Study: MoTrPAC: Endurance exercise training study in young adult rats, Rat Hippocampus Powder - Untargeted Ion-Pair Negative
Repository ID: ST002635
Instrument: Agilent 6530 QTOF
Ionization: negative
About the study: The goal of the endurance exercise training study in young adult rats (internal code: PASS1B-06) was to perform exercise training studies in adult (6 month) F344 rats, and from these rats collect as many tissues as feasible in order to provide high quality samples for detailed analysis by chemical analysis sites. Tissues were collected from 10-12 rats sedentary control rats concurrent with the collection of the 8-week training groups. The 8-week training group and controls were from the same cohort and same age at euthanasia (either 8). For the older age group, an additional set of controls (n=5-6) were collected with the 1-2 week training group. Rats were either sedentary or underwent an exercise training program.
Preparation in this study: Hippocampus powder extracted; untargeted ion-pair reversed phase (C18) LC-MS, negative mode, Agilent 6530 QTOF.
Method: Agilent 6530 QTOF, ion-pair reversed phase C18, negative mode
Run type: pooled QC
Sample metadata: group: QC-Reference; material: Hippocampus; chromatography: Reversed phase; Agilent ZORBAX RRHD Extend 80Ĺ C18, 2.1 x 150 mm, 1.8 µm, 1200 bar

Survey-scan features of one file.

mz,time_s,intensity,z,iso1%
980.016,546,1.6e5,1,23
978.977,546,2.1e4,-,-
1051.946,546,8.2e3,1,37
649.093,546,6.4e3,1,29
773.197,547,2.7e4,1,35
795.179,547,7.9e3,1,37
554.123,548,9.8e3,1,20
629.135,555,2.4e4,1,23
714.112,555,4.0e3,1,37
672.007,562,5.7e3,1,15
565.048,563,9.4e4,1,18
587.029,563,2.0e4,1,20
1153.084,563,5.9e3,1,38
1131.101,563,4.5e3,1,31
1175.067,563,3.7e3,1,45
669.031,563,3.4e3,1,21
1194.110,564,1.8e4,1,40
1172.128,564,1.3e4,1,37
606.075,565,3.7e5,1,20
628.056,565,6.1e4,1,21
710.059,565,5.3e3,1,26
798.011,565,5.3e3,1,25
691.052,565,4.8e3,1,25
713.033,566,1.4e4,1,23
558.064,579,1.6e4,1,23
61.989,585,7.8e3,-,-
742.068,588,5.6e3,1,32
664.117,593,2.0e4,1,26
686.099,593,4.1e3,1,35
426.022,596,1.4e4,1,17
511.001,596,4.4e3,1,15
875.034,597,4.2e3,1,30
691.276,633,3.7e4,1,43
713.258,633,2.0e4,1,42
345.135,633,1.9e4,1,20
427.138,633,1.2e4,1,26
883.214,633,5.9e3,1,39
408.130,634,2.6e4,1,28
146.966,634,1.5e4,-,-
430.112,634,1.3e4,1,24
795.260,634,1.1e4,1,49
798.235,634,1.0e4,1,43
1081.379,634,8.9e3,1,67
445.060,634,8.4e3,1,38
509.141,634,7.3e3,1,30
515.090,634,6.4e3,1,29
512.115,634,4.6e3,-,-
877.261,634,4.1e3,1,50
968.192,634,3.6e3,1,51
1166.361,634,3.4e3,1,51
600.068,635,4.6e3,1,31
685.046,635,4.1e3,1,21
784.150,644,5.7e3,1,48
124.984,673,1.9e4,-,-
130.944,673,1.3e4,-,-
327.196,673,4.1e3,-,-
178.977,673,3.8e3,-,-
132.924,675,5.0e3,-,-
326.194,679,2.6e4,-,-
826.786,682,4.0e3,-,-
996.740,682,3.9e3,-,-
741.808,682,3.7e3,-,-
911.765,682,3.5e3,-,-
366.265,691,4.2e3,-,-
372.215,692,4.0e3,1,38
212.979,699,7.4e3,1,8
402.298,712,1.0e4,1,24
399.323,712,9.7e3,1,25
339.302,712,4.3e3,1,26
982.992,713,1.6e5,1,20
980.017,713,8.8e4,1,21
432.272,725,3.6e3,1,34
463.013,732,4.3e3,1,24
414.261,747,3.6e3,1,21
512.270,758,3.7e3,1,30
356.172,790,7.6e3,1,23
378.154,790,5.8e3,-,-
293.176,790,5.2e3,-,-
375.180,790,3.8e3,-,-
715.038,805,3.7e3,-,-
514.285,807,9.0e3,1,39
555.353,808,4.8e3,1,36
473.218,809,2.0e4,1,39
558.328,809,8.7e3,1,32
759.041,811,3.7e3,-,-
683.036,811,3.5e3,-,-
783.051,811,3.4e3,1,57
761.044,815,3.9e3,-,-
715.037,815,3.7e3,1,52
765.043,817,3.9e3,-,-
713.033,817,3.6e3,-,-
697.037,818,3.7e3,-,-
448.174,819,5.4e3,-,-
571.854,819,4.8e3,-,-
733.037,819,4.2e3,-,-
741.040,819,3.4e3,1,57
277.181,821,1.0e4,1,15
362.158,821,8.8e3,-,-
1081.719,821,4.7e3,-,-
751.034,821,3.6e3,-,-
637.017,821,3.5e3,-,-
359.184,822,5.5e3,-,-
777.041,822,3.6e3,-,-
537.342,825,8.8e3,1,35
542.333,827,5.8e5,1,31
539.359,827,4.7e5,1,34
61.989,827,2.0e5,-,-
1019.702,827,2.5e4,1,71
146.966,827,1.3e4,-,-
515.314,827,1.2e4,1,29
621.361,827,9.2e3,1,30
141.017,827,8.3e3,-,-
838.543,827,6.5e3,1,49
525.342,827,6.2e3,1,38
995.658,827,3.8e3,-,-
486.876,827,3.6e3,-,-
401.898,828,3.9e3,-,-
525.270,829,5.3e3,1,29
407.280,833,5.9e3,-,-
59.015,835,1.2e4,-,-
367.212,836,7.1e3,1,24
473.219,837,3.5e3,1,48
411.250,839,5.0e3,-,-
471.264,845,4.5e3,-,-
911.762,846,6.5e3,-,-
996.740,846,5.7e3,-,-
124.984,847,1.6e4,-,-
470.262,848,1.4e4,-,-
741.808,848,5.6e3,-,-
1081.717,849,6.1e3,-,-
326.184,853,1.7e4,-,-
1081.684,853,4.7e3,-,-
571.837,853,3.6e3,-,-
470.246,855,1.7e4,-,-
983.970,855,4.1e3,-,-
61.988,856,8.8e4,-,-
59.013,856,7.9e3,-,-
996.712,857,5.9e3,-,-
467.272,857,3.9e3,-,-
124.980,858,1.4e4,-,-
471.250,859,6.2e3,-,-
911.736,859,5.8e3,-,-
826.759,859,5.4e3,-,-
130.940,859,4.5e3,-,-
982.959,860,1.4e4,-,-
379.146,865,3.9e3,-,-
297.144,866,5.9e4,1,17
470.250,866,1.2e4,-,-
552.070,866,6.7e3,-,-
637.046,866,6.6e3,-,-
572.296,866,4.2e3,1,56
891.977,866,4.2e3,-,-
327.187,868,3.9e3,1,17
503.365,869,4.9e3,-,-
983.979,869,3.5e3,-,-
484.263,870,4.5e3,-,-
741.790,870,4.0e3,-,-
656.814,870,3.6e3,-,-
389.298,873,5.8e3,1,34
1081.690,873,4.1e3,-,-
911.738,873,4.0e3,-,-
982.970,875,3.0e5,1,20
979.995,875,1.4e5,1,24
651.063,877,1.1e4,1,21
808.576,877,6.7e3,1,65
905.989,877,5.9e3,-,-
575.360,878,4.5e4,1,33
312.165,878,3.4e4,-,-
396.137,878,2.8e4,1,22
313.162,878,1.1e4,-,-
393.162,878,8.2e3,1,25
730.287,878,7.2e3,-,-
311.168,881,1.6e5,-,-
651.078,881,1.0e4,1,27
313.169,881,9.0e3,-,-
645.326,881,8.8e3,-,-
623.344,881,7.9e3,1,39
821.032,881,7.5e3,-,-
730.303,881,7.0e3,-,-
397.150,881,6.1e3,1,38
990.989,881,5.0e3,-,-
734.410,881,4.0e3,1,51
475.174,881,3.6e3,-,-
297.153,881,3.5e3,-,-
808.598,882,7.2e3,1,61
906.011,882,6.2e3,1,34
577.377,882,4.3e3,1,25
1075.974,882,3.6e3,-,-
529.290,884,3.4e3,-,-
619.290,885,1.8e4,1,36
567.354,885,5.8e3,-,-
704.268,885,4.0e3,1,48
130.944,885,3.6e3,-,-
911.764,885,3.5e3,-,-
494.332,885,3.4e3,-,-
741.809,886,4.1e3,-,-
1081.720,886,3.7e3,-,-
544.273,888,7.9e3,1,19
557.427,888,4.7e3,-,-
835.050,889,5.6e3,-,-
